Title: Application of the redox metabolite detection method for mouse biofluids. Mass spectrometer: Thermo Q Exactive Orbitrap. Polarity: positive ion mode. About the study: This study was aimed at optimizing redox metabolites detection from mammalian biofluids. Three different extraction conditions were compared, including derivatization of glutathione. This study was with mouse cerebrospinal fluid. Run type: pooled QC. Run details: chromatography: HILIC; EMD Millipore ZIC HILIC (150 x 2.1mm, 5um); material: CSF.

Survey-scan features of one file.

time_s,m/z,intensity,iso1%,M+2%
228,235.007,2.4e4,-,-
228,131.034,2.4e4,-,-
228,167.034,2.0e4,-,-
229,150.076,5.1e4,-,-
229,414.224,3.3e4,-,-
229,222.113,2.8e4,-,-
229,109.101,2.6e4,-,-
229,116.107,2.3e4,-,-
229,137.096,2.2e4,-,-
229,232.154,2.1e4,-,-
231,227.175,1.9e4,-,-
231,665.464,1.9e4,-,-
232,168.065,4.1e4,-,-
232,180.110,2.6e4,-,-
234,413.960,6.5e4,-,-
234,99.055,4.3e4,-,-
234,118.050,2.7e4,-,-
234,203.143,2.7e4,-,-
235,413.779,5.8e4,-,-
235,380.964,4.0e4,-,-
235,414.979,2.7e4,-,-
235,172.097,2.2e4,-,-
235,158.190,2.1e4,-,-
235,621.438,2.0e4,-,-
235,170.117,1.8e4,-,-
237,257.062,4.4e4,-,-
237,258.073,3.9e4,-,-
237,151.086,3.4e4,-,-
237,257.065,3.4e4,-,-
237,226.097,3.4e4,-,-
237,236.059,3.0e4,-,-
237,405.300,2.8e4,-,-
237,489.361,2.6e4,-,-
237,338.341,2.1e4,-,-
237,121.086,2.0e4,-,-
237,293.174,1.8e4,-,-
238,333.045,3.7e4,-,-
238,397.981,2.6e4,-,-
238,243.097,2.4e4,-,-
238,191.128,1.9e4,-,-
240,217.081,8.2e4,-,-
240,89.997,3.9e4,-,-
240,89.995,3.0e4,-,-
240,256.175,2.4e4,-,-
240,108.044,2.2e4,-,-
240,344.227,1.6e4,-,-
241,103.500,6.0e4,-,-
241,378.102,4.5e4,-,-
241,350.986,2.8e4,-,-
241,116.070,2.5e4,-,-
241,170.092,1.9e4,-,-
243,124.039,4.3e4,-,-
243,195.076,3.9e4,-,-
243,265.062,3.1e4,-,-
243,824.765,2.4e4,-,-
243,248.076,1.7e4,-,-
244,350.071,4.7e4,-,-
244,319.283,3.0e4,-,-
244,122.060,2.9e4,-,-
244,354.123,2.9e4,-,-
244,768.705,2.5e4,-,-
244,193.158,2.3e4,-,-
244,546.463,1.7e4,-,-
245,153.127,4.1e4,-,-
245,268.190,3.0e4,-,-
245,332.005,2.7e4,-,-
245,141.138,2.6e4,-,-
245,251.070,2.5e4,-,-
245,136.076,2.2e4,-,-
247,413.952,4.2e4,-,-
247,813.973,3.7e4,-,-
247,181.122,2.3e4,-,-
247,120.044,2.3e4,-,-
247,445.120,2.2e4,-,-
248,418.008,8.8e4,-,-
248,413.775,4.7e4,-,-
248,169.086,2.7e4,-,-
248,90.659,1.7e4,-,-
250,383.994,2.9e4,-,-
250,279.180,2.4e4,-,-
250,164.136,1.9e4,-,-
251,492.985,4.4e4,-,-
251,344.116,3.8e4,-,-
251,194.154,1.8e4,-,-
253,191.067,4.3e4,-,-
253,185.154,2.7e4,-,-
253,154.050,2.5e4,-,-
253,383.330,2.2e4,-,-
253,319.078,1.7e4,-,-
254,232.081,4.3e4,-,-
254,115.075,3.4e4,-,-
254,155.045,3.2e4,-,-
254,284.330,2.4e4,-,-
254,260.076,2.3e4,-,-
254,305.171,2.1e4,-,-
254,137.096,1.9e4,-,-
256,404.235,3.5e4,-,-
256,160.133,3.0e4,-,-
256,81.045,2.1e4,-,-
257,422.337,3.2e4,-,-
257,157.122,2.8e4,-,-
257,276.071,1.6e4,-,-
259,213.098,8.3e4,-,-
259,355.005,6.7e4,-,-
259,621.439,3.4e4,-,-
259,74.060,3.2e4,-,-
259,111.092,3.1e4,-,-
259,369.351,2.9e4,-,-
259,464.143,2.6e4,-,-
259,123.080,2.5e4,-,-
259,270.315,2.4e4,-,-
259,217.107,2.4e4,-,-
259,170.117,1.9e4,-,-
260,202.107,7.2e4,-,-
260,877.803,7.1e4,-,-
260,240.071,3.7e4,-,-
260,808.736,3.5e4,57,-
260,344.044,3.4e4,-,-
260,308.097,2.7e4,-,-
260,516.979,2.7e4,-,-
260,874.897,2.5e4,-,-
260,229.086,2.5e4,-,-
260,239.128,2.3e4,-,-
260,116.016,2.1e4,-,-
260,87.044,1.9e4,-,-
260,90.659,1.9e4,-,-
262,208.081,4.3e4,-,-
262,535.264,3.6e4,-,-
262,181.122,2.5e4,-,-
262,489.361,2.4e4,-,-
263,181.090,7.9e4,-,-
263,90.548,7.1e4,-,-
263,161.056,6.9e4,-,-
263,90.546,5.7e4,-,-
263,577.413,3.7e4,-,-
263,184.097,2.8e4,-,-
263,154.086,2.8e4,-,-
263,471.105,2.7e4,-,-
263,214.253,2.7e4,-,-
263,626.534,2.5e4,-,-
263,595.956,2.4e4,-,-
263,437.140,2.3e4,-,-
263,164.136,2.0e4,-,-
263,191.111,1.8e4,-,-
265,127.039,8.3e4,-,-
265,878.813,6.3e4,-,-
265,242.099,4.3e4,-,-
265,488.300,4.0e4,-,-
265,708.487,4.0e4,-,-
265,157.049,3.5e4,-,-
265,362.211,3.4e4,-,-
265,901.802,3.2e4,-,-
265,193.159,2.7e4,-,-
265,361.221,2.6e4,-,-
265,477.397,2.6e4,-,-
265,243.061,2.6e4,-,-
265,288.253,2.4e4,-,-
266,174.076,6.0e4,-,-
266,836.767,3.6e4,75,-
266,341.396,3.4e4,-,-
266,782.720,3.0e4,-,-
266,116.107,2.9e4,-,-
266,290.086,2.8e4,-,-
266,247.092,2.3e4,-,-
266,760.218,2.1e4,-,-
268,271.092,3.0e4,-,-
268,126.066,2.5e4,-,-
268,196.126,2.1e4,-,-
268,169.061,2.0e4,-,-
269,173.092,3.0e4,-,-
269,862.783,2.7e4,-,-
269,188.129,2.4e4,-,-
270,476.394,8.9e4,-,-
270,136.062,7.9e4,-,-
270,850.783,7.4e4,-,-
270,905.834,6.4e4,-,-
270,242.222,4.7e4,-,-
270,166.097,4.4e4,-,-
270,426.209,3.6e4,-,-
270,684.612,3.6e4,-,-
270,305.303,3.1e4,-,-
270,326.377,3.0e4,-,-
270,358.979,2.6e4,-,-
270,280.162,2.4e4,-,-
270,285.199,2.0e4,-,-
270,256.175,1.9e4,-,-
272,311.037,5.1e4,-,-
272,823.755,3.6e4,-,-
272,374.062,3.4e4,-,-
272,203.183,3.2e4,-,-
272,185.117,2.6e4,-,-
272,122.096,2.3e4,-,-
272,170.117,2.3e4,-,-
272,229.199,2.3e4,-,-
272,116.071,2.1e4,-,-
273,138.055,3.5e4,-,-
273,849.770,3.1e4,-,-
273,452.928,2.3e4,-,-
273,141.139,2.0e4,-,-
275,930.847,6.2e4,-,-
